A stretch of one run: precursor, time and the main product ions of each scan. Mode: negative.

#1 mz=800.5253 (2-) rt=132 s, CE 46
mass: [168.0395, 255.2281, 256.2303, 259.2386, 279.2279, 280.2305, 281.2430, 303.2275, 304.2301, 305.2440, 464.3063, 466.3234]
height: [76, 295, 26, 36, 999, 123, 28, 400, 74, 28, 27, 31]

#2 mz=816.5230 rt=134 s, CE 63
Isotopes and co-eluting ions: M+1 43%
mass: [168.0398, 224.0672, 242.0770, 255.2283, 256.2070, 256.2331, 259.2365, 279.2278, 281.2440, 283.2563, 303.2268, 304.2324, 305.2426, 306.2472]
height: [182, 66, 30, 999, 31, 89, 34, 487, 125, 53, 370, 69, 249, 43]

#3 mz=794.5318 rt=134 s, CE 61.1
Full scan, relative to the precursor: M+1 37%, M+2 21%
mass: [168.0392, 169.0399, 224.0645, 255.1868, 255.2289, 256.1974, 256.2320, 257.2376, 279.2285, 280.2319, 281.2437, 282.2477, 283.2573, 303.2260]
height: [210, 35, 80, 30, 910, 33, 149, 37, 772, 246, 999, 221, 85, 30]

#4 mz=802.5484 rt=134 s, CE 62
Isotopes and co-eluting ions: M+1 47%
mass: [168.0391, 198.7821, 224.0655, 255.2279, 256.2305, 279.2281, 280.2311, 281.2161, 281.2430, 282.2459, 303.2267, 304.2309, 305.2416, 466.3213]
height: [145, 34, 85, 529, 130, 999, 301, 39, 428, 55, 86, 42, 31, 22]

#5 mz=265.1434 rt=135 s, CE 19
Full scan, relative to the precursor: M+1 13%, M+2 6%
mass: [100.9955, 105.0560, 106.0551, 116.9905, 122.0683, 123.0905, 155.9952, 198.9687, 199.9653, 204.9766, 207.0799, 240.9949, 246.9937, 265.1437]
height: [41, 90, 39, 56, 32, 71, 43, 60, 52, 78, 42, 102, 38, 999]

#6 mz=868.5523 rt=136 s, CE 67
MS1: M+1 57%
mass: [108.8974, 110.8949, 168.0406, 206.0527, 224.0641, 225.0674, 255.2281, 281.2415, 283.2588, 284.2616, 304.2308, 309.2758, 327.2252, 329.2419]
height: [102, 124, 225, 50, 89, 49, 107, 111, 999, 93, 51, 59, 49, 134]

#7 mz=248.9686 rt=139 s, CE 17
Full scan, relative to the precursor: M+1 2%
mass: [107.6125, 230.9820, 248.9680]
height: [14, 5, 999]

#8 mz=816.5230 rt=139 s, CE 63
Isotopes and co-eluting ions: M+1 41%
mass: [114.0604, 168.0383, 224.0643, 255.1876, 255.2287, 256.2325, 259.2387, 279.2281, 280.2304, 281.2447, 283.2584, 303.2277, 304.2306, 305.2426]
height: [35, 140, 131, 52, 999, 177, 73, 641, 70, 160, 125, 529, 65, 246]

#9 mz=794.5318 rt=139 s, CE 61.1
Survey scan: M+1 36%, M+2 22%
mass: [152.9918, 168.0373, 224.0390, 224.0651, 255.2289, 256.2325, 257.2348, 279.2283, 280.2323, 281.2437, 282.2469, 283.2582, 305.2341, 426.8768]
height: [24, 133, 23, 62, 711, 213, 67, 739, 257, 999, 168, 97, 30, 30]

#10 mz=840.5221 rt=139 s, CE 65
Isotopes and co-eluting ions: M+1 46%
mass: [168.0398, 224.0646, 232.2065, 242.0770, 255.2284, 256.2327, 257.2375, 279.2287, 281.2429, 283.2585, 303.2260, 305.2443, 327.2315, 329.2426]
height: [378, 179, 49, 50, 999, 128, 41, 84, 257, 334, 352, 52, 43, 41]

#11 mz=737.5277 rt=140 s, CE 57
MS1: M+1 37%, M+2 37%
mass: [168.0393, 169.0432, 279.2296, 687.5334, 688.5249]
height: [999, 52, 25, 26, 21]

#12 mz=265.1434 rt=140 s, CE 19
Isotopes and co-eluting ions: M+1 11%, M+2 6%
mass: [101.0207, 105.0420, 108.9892, 126.9951, 127.0273, 162.0280, 178.0468, 178.0840, 195.0490, 195.1074, 202.0084, 226.9873, 250.9936, 265.1423]
height: [28, 77, 40, 47, 30, 47, 49, 31, 43, 73, 49, 39, 69, 999]

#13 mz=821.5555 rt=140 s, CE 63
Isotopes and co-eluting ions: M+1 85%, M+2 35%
mass: [168.0391, 169.0457, 224.0655, 255.2276, 256.2341, 279.2276, 280.2311, 281.2436, 282.2476, 282.9890, 283.2592, 284.2624, 305.2448, 308.2608]
height: [335, 44, 48, 54, 35, 999, 535, 610, 60, 33, 696, 273, 39, 57]

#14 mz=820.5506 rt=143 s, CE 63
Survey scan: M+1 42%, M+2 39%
mass: [168.0394, 224.0658, 255.2298, 256.2304, 279.2279, 280.2310, 281.2428, 282.2453, 283.2584, 284.2633, 305.2445, 306.2451, 307.2569]
height: [132, 39, 119, 28, 999, 164, 276, 61, 485, 135, 79, 38, 53]

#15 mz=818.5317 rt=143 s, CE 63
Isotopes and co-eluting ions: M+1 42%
mass: [168.0397, 224.0641, 255.2284, 256.2328, 279.2285, 280.2304, 281.2446, 282.2484, 283.2593, 284.2651, 303.2258, 305.2427, 306.2452, 307.2605]
height: [270, 65, 274, 57, 999, 134, 179, 27, 320, 39, 42, 210, 32, 38]

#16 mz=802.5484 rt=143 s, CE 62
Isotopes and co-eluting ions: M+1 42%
mass: [152.9919, 162.9809, 168.0404, 224.0623, 255.1961, 255.2288, 256.2298, 279.2274, 280.2039, 280.2311, 281.2437, 282.2470, 303.2288, 305.2437]
height: [54, 33, 142, 122, 36, 776, 107, 999, 45, 274, 522, 99, 88, 57]

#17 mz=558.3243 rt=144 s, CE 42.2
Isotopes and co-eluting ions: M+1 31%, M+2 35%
mass: [125.0133, 168.0401, 224.0647, 242.0727, 281.2446, 283.2596, 284.2614, 285.2642, 497.4658]
height: [26, 22, 75, 30, 62, 999, 189, 26, 36]

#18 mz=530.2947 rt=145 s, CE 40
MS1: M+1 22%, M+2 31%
mass: [168.0392, 200.9522, 224.0644, 255.2284, 256.2321]
height: [40, 32, 78, 999, 194]

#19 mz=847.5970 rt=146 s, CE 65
mass: [152.9913, 168.0395, 169.0420, 224.0668, 255.2267, 279.2310, 283.2587, 284.2621, 303.2252, 304.2312, 305.2426, 306.2459, 307.2571, 797.6328]
height: [25, 999, 80, 26, 52, 29, 174, 70, 25, 22, 150, 74, 39, 22]

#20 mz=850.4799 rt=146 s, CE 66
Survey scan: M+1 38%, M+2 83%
mass: [168.0089, 168.0391, 169.0414, 228.9809, 255.2265, 256.2279, 256.3173, 279.2284, 281.2451, 283.2579, 303.2281, 307.2581, 309.2684, 742.9752]
height: [76, 999, 224, 71, 424, 72, 59, 254, 192, 232, 173, 132, 106, 78]

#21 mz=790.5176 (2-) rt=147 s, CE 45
mass: [168.0399, 224.0651, 255.2283, 256.2313, 279.2285, 280.2314, 281.2444]
height: [64, 22, 338, 35, 999, 118, 29]

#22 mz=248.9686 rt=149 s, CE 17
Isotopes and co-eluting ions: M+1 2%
mass: [110.9910, 119.0099, 159.0018, 248.9681]
height: [10, 27, 12, 999]

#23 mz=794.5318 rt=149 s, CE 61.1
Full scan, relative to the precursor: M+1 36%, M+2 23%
mass: [152.9909, 168.0402, 224.0643, 254.1985, 255.2281, 256.2313, 257.2361, 279.1873, 279.2272, 280.2299, 281.2435, 282.2468, 283.2574, 293.0024]
height: [37, 138, 77, 27, 743, 149, 26, 50, 550, 130, 999, 206, 36, 20]

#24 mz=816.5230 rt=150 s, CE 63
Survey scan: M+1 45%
mass: [168.0399, 224.0656, 255.2279, 256.2309, 259.2364, 260.2420, 279.2279, 280.2309, 281.2440, 283.2579, 303.2267, 304.2314, 305.2425, 306.2434]
height: [210, 134, 689, 153, 49, 35, 999, 78, 193, 170, 312, 140, 353, 72]

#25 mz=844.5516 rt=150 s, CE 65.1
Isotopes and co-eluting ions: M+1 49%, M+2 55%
mass: [168.0396, 224.0652, 255.2282, 259.2437, 279.2272, 281.2429, 283.2596, 284.2605, 303.2279, 304.2305, 305.2450, 306.2463, 307.2606, 331.2603]
height: [999, 151, 100, 33, 42, 68, 513, 58, 372, 79, 169, 88, 31, 28]

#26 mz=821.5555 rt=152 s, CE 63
mass: [112.9818, 168.0394, 224.0650, 256.2322, 261.2127, 279.2286, 280.2319, 281.2437, 282.2459, 283.2602, 284.2638, 285.2631, 307.2587, 308.2630]
height: [38, 518, 76, 76, 37, 999, 404, 548, 122, 579, 214, 54, 66, 75]

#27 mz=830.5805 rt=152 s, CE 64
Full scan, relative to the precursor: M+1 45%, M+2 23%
mass: [112.9780, 118.9885, 168.0388, 224.0658, 255.2279, 269.2524, 279.2271, 280.2300, 281.2430, 283.2591, 284.2648, 303.2182, 305.2480, 331.2556]
height: [86, 104, 833, 99, 161, 88, 999, 355, 540, 458, 81, 101, 111, 90]

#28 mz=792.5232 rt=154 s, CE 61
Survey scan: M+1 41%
mass: [168.0397, 224.0658, 255.2287, 256.2338, 279.1855, 279.2284, 280.2312, 281.2440, 282.2449, 283.2573]
height: [134, 33, 677, 114, 47, 999, 190, 430, 54, 23]

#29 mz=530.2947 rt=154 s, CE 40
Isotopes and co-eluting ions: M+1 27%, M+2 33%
mass: [152.9918, 224.0677, 255.2283, 256.2310]
height: [45, 79, 999, 188]

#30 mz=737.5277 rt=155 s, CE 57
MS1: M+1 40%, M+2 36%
mass: [168.0398, 169.0410, 687.5322]
height: [999, 37, 36]

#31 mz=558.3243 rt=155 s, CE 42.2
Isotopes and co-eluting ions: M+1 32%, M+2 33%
mass: [152.9919, 168.0399, 224.0652, 242.0764, 281.2464, 282.2449, 283.2594, 284.2612, 285.2623, 541.4507, 542.4572]
height: [23, 53, 84, 24, 64, 29, 999, 191, 34, 26, 28]

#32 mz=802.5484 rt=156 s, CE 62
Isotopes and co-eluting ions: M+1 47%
mass: [162.9771, 168.0378, 221.1090, 255.1938, 255.2273, 256.2307, 262.9666, 279.2279, 280.2299, 281.2435, 282.2449, 303.2299, 304.2259, 472.4934]
height: [204, 224, 36, 54, 808, 137, 40, 999, 204, 636, 80, 51, 46, 40]

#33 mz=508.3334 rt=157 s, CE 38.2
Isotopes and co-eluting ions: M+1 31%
mass: [152.9923, 168.0384, 186.9461, 202.0056, 224.0648, 228.9650, 238.0043, 257.0482, 283.2583, 284.2619, 297.1499, 421.9552, 423.0007, 508.3369]
height: [55, 44, 40, 31, 61, 47, 27, 29, 999, 417, 34, 30, 31, 32]

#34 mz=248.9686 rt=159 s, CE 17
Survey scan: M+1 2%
mass: [125.9105, 147.9988, 230.9846, 233.0451, 248.9684]
height: [13, 8, 6, 12, 999]

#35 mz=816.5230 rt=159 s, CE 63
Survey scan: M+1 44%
mass: [168.0383, 224.0652, 255.2277, 256.2327, 259.2371, 279.2284, 280.2316, 281.2440, 282.2450, 283.2577, 303.2273, 304.2320, 305.2431, 306.2502]
height: [421, 169, 999, 137, 59, 978, 37, 266, 48, 120, 454, 139, 438, 84]

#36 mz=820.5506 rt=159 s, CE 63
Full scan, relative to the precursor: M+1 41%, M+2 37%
mass: [152.9919, 168.0389, 224.0665, 255.2288, 256.2340, 279.1767, 279.2280, 280.2303, 281.2422, 282.2484, 283.2588, 284.2642, 305.2442, 307.2551]
height: [33, 400, 42, 104, 69, 36, 999, 231, 225, 35, 497, 95, 41, 47]

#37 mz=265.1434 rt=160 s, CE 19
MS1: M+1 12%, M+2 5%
mass: [111.0052, 116.9912, 128.9804, 152.8719, 154.9989, 178.0208, 195.0346, 204.9858, 207.0601, 207.0799, 239.9365, 242.0742, 244.9676, 265.1436]
height: [64, 39, 47, 55, 43, 36, 77, 39, 35, 41, 55, 35, 48, 999]

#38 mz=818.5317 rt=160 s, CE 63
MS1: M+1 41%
mass: [152.9917, 168.0397, 224.0654, 255.2279, 256.2323, 279.2277, 280.2284, 281.2428, 283.2586, 284.2625, 303.2253, 305.2428, 306.2477, 307.2572]
height: [29, 341, 74, 219, 68, 999, 141, 201, 336, 45, 53, 149, 94, 53]

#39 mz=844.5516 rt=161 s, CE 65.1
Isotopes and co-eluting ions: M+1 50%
mass: [168.0399, 169.0422, 213.1115, 224.0650, 255.2274, 259.2384, 283.2584, 284.2612, 303.2282, 304.2305, 305.2412, 306.2469, 307.2559, 331.2597]
height: [999, 65, 33, 49, 49, 58, 537, 123, 205, 62, 181, 46, 35, 32]

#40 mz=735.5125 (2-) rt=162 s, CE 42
mass: [168.0395, 169.0422, 685.5189, 686.5195, 687.5337, 688.5364]
height: [999, 44, 107, 44, 623, 203]

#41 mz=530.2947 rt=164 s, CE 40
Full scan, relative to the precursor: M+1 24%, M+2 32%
mass: [152.9872, 168.0398, 224.0653, 242.0702, 255.2285, 256.2306]
height: [20, 52, 86, 23, 999, 214]

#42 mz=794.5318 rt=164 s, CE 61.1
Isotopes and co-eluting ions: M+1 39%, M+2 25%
mass: [168.0394, 174.9943, 224.0667, 253.2085, 255.2281, 256.2296, 258.2341, 279.2274, 280.2312, 281.2433, 282.2464, 283.2568, 303.2291, 316.9702]
height: [265, 26, 78, 27, 772, 177, 49, 566, 158, 999, 242, 41, 37, 35]

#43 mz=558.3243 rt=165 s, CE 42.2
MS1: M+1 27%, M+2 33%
mass: [152.9872, 168.0127, 168.0400, 224.0652, 242.0744, 281.2427, 282.2458, 283.2586, 284.2621, 285.2626, 540.4392]
height: [27, 20, 64, 54, 42, 76, 36, 999, 208, 37, 21]

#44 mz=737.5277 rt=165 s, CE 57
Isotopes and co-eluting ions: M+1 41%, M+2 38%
mass: [168.0397, 169.0453, 687.5345]
height: [999, 39, 46]

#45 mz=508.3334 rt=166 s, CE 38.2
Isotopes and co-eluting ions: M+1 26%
mass: [113.0219, 117.0157, 152.9915, 168.0383, 210.0118, 210.9721, 224.0632, 247.9820, 274.0115, 283.2591, 284.2634, 297.1459, 340.9901, 342.9734]
height: [22, 22, 57, 35, 27, 26, 132, 28, 44, 999, 219, 34, 29, 24]

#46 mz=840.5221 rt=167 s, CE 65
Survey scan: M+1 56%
mass: [168.0380, 224.0646, 242.0754, 255.2287, 256.2304, 279.2275, 281.2446, 281.9937, 283.2586, 303.2283, 305.2406, 327.2218, 329.2462, 341.9836]
height: [432, 232, 54, 999, 150, 96, 218, 53, 345, 252, 87, 53, 146, 51]

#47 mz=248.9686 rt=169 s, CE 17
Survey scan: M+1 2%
mass: [116.9903, 133.0375, 135.1624, 182.0227, 248.9687]
height: [16, 16, 9, 27, 999]

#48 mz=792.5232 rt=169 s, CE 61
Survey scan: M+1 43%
mass: [168.0399, 224.0652, 255.2278, 256.2324, 257.2372, 279.2278, 280.2306, 281.2430, 282.2412, 283.2592]
height: [178, 81, 600, 98, 20, 999, 224, 451, 84, 25]

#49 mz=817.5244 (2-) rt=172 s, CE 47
mass: [112.9830, 168.0395, 224.0651, 255.2285, 256.2291, 279.2277, 280.2299, 281.2429, 283.2587, 303.2284, 304.2311, 305.2424, 306.2441, 769.6153]
height: [42, 204, 69, 444, 139, 999, 79, 151, 245, 447, 164, 387, 87, 59]

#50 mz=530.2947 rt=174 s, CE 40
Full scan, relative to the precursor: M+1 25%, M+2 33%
mass: [168.0400, 224.0660, 242.0749, 255.2285, 256.2317]
height: [41, 108, 25, 999, 182]

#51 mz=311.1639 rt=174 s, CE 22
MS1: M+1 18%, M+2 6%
mass: [115.0407, 119.0438, 155.0449, 169.9998, 171.8845, 183.0075, 184.0130, 185.0047, 197.0241, 202.9767, 204.9856, 252.9873, 283.0247, 311.1631]
height: [26, 76, 21, 21, 28, 505, 154, 58, 39, 22, 20, 22, 33, 999]

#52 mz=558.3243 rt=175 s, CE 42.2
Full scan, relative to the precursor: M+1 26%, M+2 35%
mass: [152.9920, 168.0395, 224.0649, 242.0772, 281.2444, 282.2479, 283.2081, 283.2594, 284.2635, 345.0071, 496.4482, 497.4654]
height: [76, 60, 97, 33, 89, 46, 29, 999, 234, 21, 21, 39]

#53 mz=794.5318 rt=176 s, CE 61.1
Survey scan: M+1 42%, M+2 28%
mass: [101.0310, 152.9928, 168.0397, 253.2089, 255.2284, 256.2313, 257.2387, 269.9740, 279.2264, 280.2314, 281.2107, 281.2429, 282.2468, 283.2564]
height: [36, 34, 349, 40, 725, 234, 40, 38, 599, 158, 116, 999, 280, 103]

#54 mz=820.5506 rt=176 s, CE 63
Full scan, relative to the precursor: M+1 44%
mass: [112.9836, 152.9851, 168.0393, 224.0657, 255.2292, 279.2278, 280.2313, 281.2433, 282.2463, 283.2599, 284.2643, 305.2436, 307.2566, 325.1801]
height: [63, 53, 954, 118, 206, 999, 294, 326, 71, 611, 148, 133, 95, 72]

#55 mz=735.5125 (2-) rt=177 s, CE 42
mass: [112.9811, 118.9892, 168.0394, 169.0429, 255.2261, 685.5208, 686.5225, 687.5348, 688.5362]
height: [32, 39, 999, 51, 21, 109, 53, 600, 238]

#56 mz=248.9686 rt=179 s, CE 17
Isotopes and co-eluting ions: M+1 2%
mass: [115.8369, 119.0139, 143.1111, 206.9898, 248.9678]
height: [21, 27, 14, 10, 999]

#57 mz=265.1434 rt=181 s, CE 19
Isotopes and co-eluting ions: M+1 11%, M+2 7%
mass: [101.0060, 102.0277, 111.0060, 117.0323, 126.0162, 131.0212, 134.0434, 136.9945, 178.9866, 202.9618, 211.1637, 223.0550, 228.9859, 265.1422]
height: [60, 66, 67, 85, 96, 63, 114, 52, 48, 59, 119, 53, 58, 999]

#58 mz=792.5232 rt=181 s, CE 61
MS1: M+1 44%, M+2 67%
mass: [152.9920, 168.0397, 224.0654, 255.1863, 255.2277, 256.2315, 261.2073, 279.2274, 280.2303, 281.2099, 281.2430, 282.2429]
height: [27, 167, 35, 27, 577, 96, 23, 999, 166, 43, 327, 50]

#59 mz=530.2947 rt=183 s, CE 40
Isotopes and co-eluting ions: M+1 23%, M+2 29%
mass: [152.9915, 168.0378, 224.0653, 242.0782, 255.2291, 256.2309, 257.2350]
height: [22, 22, 76, 22, 999, 140, 25]

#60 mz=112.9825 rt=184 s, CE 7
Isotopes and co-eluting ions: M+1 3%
mass: [113.0768]
height: [999]

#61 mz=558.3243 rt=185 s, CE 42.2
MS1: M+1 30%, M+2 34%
mass: [125.0939, 152.9919, 168.0390, 224.0651, 225.0646, 281.2165, 281.2420, 283.2220, 283.2592, 284.2634, 497.4675]
height: [23, 38, 74, 103, 20, 34, 111, 62, 999, 201, 21]

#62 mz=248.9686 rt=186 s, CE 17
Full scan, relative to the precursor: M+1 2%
mass: [138.8262, 158.9846, 248.9678]
height: [31, 22, 999]

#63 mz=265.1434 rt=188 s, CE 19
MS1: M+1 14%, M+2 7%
mass: [101.0188, 111.0051, 112.0095, 152.8836, 154.9899, 163.0562, 180.9906, 190.9855, 206.9812, 207.0834, 216.9865, 219.0023, 238.0511, 265.1422]
height: [78, 89, 92, 50, 77, 67, 64, 52, 69, 95, 70, 110, 65, 999]

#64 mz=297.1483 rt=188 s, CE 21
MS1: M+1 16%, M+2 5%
mass: [116.9950, 118.0288, 119.0482, 127.9521, 152.9791, 155.9864, 169.9983, 183.0086, 184.0136, 185.0135, 231.7360, 254.0412, 256.9769, 297.1478]
height: [44, 31, 48, 53, 32, 32, 31, 848, 82, 43, 34, 37, 34, 999]

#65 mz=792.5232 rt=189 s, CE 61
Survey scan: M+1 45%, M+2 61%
mass: [112.9816, 168.0410, 169.0401, 224.0641, 255.2278, 256.2312, 261.2184, 279.2281, 280.2313, 281.2437, 282.2447, 297.1465, 469.9672, 538.9793]
height: [26, 255, 39, 51, 592, 78, 20, 999, 224, 444, 64, 38, 20, 41]

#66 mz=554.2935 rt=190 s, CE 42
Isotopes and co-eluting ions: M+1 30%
mass: [111.0762, 146.0779, 152.9912, 168.0359, 224.0649, 242.0757, 269.2421, 279.2278, 280.2294, 281.2432, 282.2447, 283.2588, 495.4478, 539.4382]
height: [36, 27, 47, 58, 283, 73, 33, 999, 235, 837, 107, 727, 29, 49]

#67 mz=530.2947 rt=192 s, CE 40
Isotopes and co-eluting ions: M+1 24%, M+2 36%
mass: [152.9919, 224.0647, 242.0771, 255.2277, 256.2316]
height: [38, 125, 31, 999, 246]

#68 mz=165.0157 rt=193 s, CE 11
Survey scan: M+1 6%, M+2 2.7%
mass: [109.0258, 114.9952, 116.9921, 120.0179, 121.0216, 122.0191, 132.8622, 165.0159]
height: [464, 410, 371, 155, 929, 330, 999, 740]

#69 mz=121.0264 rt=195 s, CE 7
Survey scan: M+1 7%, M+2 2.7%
mass: [102.0270, 121.0276]
height: [58, 999]

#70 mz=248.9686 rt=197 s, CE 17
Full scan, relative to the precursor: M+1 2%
mass: [107.0498, 138.9841, 145.0355, 179.0099, 209.9912, 248.9676]
height: [7, 6, 15, 12, 21, 999]

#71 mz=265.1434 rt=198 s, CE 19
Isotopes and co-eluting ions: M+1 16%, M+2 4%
mass: [111.0001, 113.0100, 126.9009, 151.0214, 163.0571, 174.9635, 178.9823, 206.9847, 207.0762, 214.9856, 216.9865, 222.0369, 229.1440, 265.1427]
height: [91, 137, 100, 85, 89, 97, 92, 135, 119, 89, 97, 111, 80, 999]

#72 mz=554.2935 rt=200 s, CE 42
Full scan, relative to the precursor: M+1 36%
mass: [152.9827, 152.9930, 168.0395, 224.0650, 242.0758, 242.9843, 279.2274, 280.2325, 281.2438, 282.2433, 283.2603, 340.9714, 493.4037, 515.9695]
height: [62, 70, 92, 190, 124, 50, 999, 208, 762, 151, 517, 50, 42, 41]

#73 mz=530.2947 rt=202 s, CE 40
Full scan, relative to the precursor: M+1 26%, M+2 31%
mass: [152.9901, 168.0387, 224.0650, 255.2284, 256.2314, 257.2390]
height: [21, 32, 79, 999, 134, 21]

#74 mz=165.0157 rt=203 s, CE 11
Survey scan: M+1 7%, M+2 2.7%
mass: [120.9346, 121.0267, 124.0366, 125.0122, 132.8647, 134.8549, 137.0187, 139.0190]
height: [95, 999, 192, 325, 356, 117, 160, 68]

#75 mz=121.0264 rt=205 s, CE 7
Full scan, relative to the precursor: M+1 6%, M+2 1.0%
mass: [121.0242]
height: [999]

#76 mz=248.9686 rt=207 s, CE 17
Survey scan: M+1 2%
mass: [108.0138, 108.8877, 248.9677]
height: [7, 9, 999]

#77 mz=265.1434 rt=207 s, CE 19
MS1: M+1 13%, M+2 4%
mass: [111.0065, 119.0480, 125.0183, 133.0088, 135.9976, 163.0581, 173.0323, 174.9644, 178.9911, 191.0108, 216.9822, 223.0337, 223.0575, 265.1436]
height: [114, 38, 41, 30, 60, 41, 54, 38, 54, 35, 35, 37, 44, 999]

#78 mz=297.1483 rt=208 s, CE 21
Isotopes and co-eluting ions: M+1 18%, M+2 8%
mass: [120.0150, 130.1501, 174.0643, 182.9898, 183.0097, 184.0159, 184.9989, 197.0253, 198.0278, 226.0628, 251.0184, 260.9721, 278.9832, 297.1486]
height: [51, 30, 29, 33, 223, 251, 46, 127, 36, 45, 28, 30, 62, 999]

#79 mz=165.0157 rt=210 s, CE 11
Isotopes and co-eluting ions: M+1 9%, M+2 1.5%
mass: [121.0250, 122.0268, 125.0222, 132.8657]
height: [999, 399, 112, 620]

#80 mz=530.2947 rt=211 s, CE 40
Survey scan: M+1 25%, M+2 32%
mass: [152.9906, 168.0383, 224.0656, 242.0751, 255.2281, 256.2302]
height: [34, 40, 128, 43, 999, 204]

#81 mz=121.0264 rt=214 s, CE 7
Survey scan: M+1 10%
mass: [121.0278, 121.4612]
height: [999, 123]

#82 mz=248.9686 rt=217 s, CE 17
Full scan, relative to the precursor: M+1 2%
mass: [107.9629, 108.0175, 190.9952, 248.9684]
height: [8, 15, 14, 999]

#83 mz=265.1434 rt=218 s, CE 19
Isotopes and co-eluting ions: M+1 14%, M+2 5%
mass: [101.0211, 111.0060, 112.0031, 116.9754, 120.9829, 129.0637, 174.9659, 198.9686, 207.0750, 218.9958, 225.9877, 247.2674, 248.9896, 265.1425]
height: [78, 139, 67, 39, 60, 49, 39, 42, 76, 61, 90, 29, 33, 999]

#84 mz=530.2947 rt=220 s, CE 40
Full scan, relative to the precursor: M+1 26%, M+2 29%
mass: [152.9920, 168.0342, 224.0652, 242.0767, 255.2278, 256.2315]
height: [28, 32, 127, 33, 999, 137]

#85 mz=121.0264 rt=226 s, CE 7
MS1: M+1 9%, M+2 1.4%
mass: [121.0257, 121.2387]
height: [999, 36]

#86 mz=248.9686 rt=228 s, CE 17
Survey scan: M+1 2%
mass: [110.0499, 131.8313, 134.0596, 161.0662, 178.0045, 248.9683]
height: [14, 10, 27, 12, 19, 999]

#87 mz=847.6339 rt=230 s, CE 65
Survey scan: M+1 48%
mass: [168.0391, 169.0427]
height: [999, 49]

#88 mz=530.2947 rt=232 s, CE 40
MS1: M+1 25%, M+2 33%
mass: [168.0390, 224.0642, 255.2278, 256.2325, 257.2348]
height: [30, 90, 999, 153, 40]

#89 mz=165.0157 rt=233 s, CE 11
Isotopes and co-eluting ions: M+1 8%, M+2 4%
mass: [108.0211, 121.0268, 122.0298, 123.0670, 125.0228, 132.8640, 134.0034, 134.0232, 136.0137, 165.0156]
height: [201, 999, 487, 53, 379, 503, 321, 57, 76, 240]

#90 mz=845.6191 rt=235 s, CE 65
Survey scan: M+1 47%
mass: [168.0398, 169.0413]
height: [999, 27]

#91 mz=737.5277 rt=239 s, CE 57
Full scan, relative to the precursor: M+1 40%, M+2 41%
mass: [118.9896, 168.0394, 169.0415, 687.5392]
height: [25, 999, 59, 26]

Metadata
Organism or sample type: Homo sapiens
MS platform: Agilent 6550 QTOF
Material: follicular fluid
Clinical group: unexplained infertility
Method: HILIC negative mode
Sample: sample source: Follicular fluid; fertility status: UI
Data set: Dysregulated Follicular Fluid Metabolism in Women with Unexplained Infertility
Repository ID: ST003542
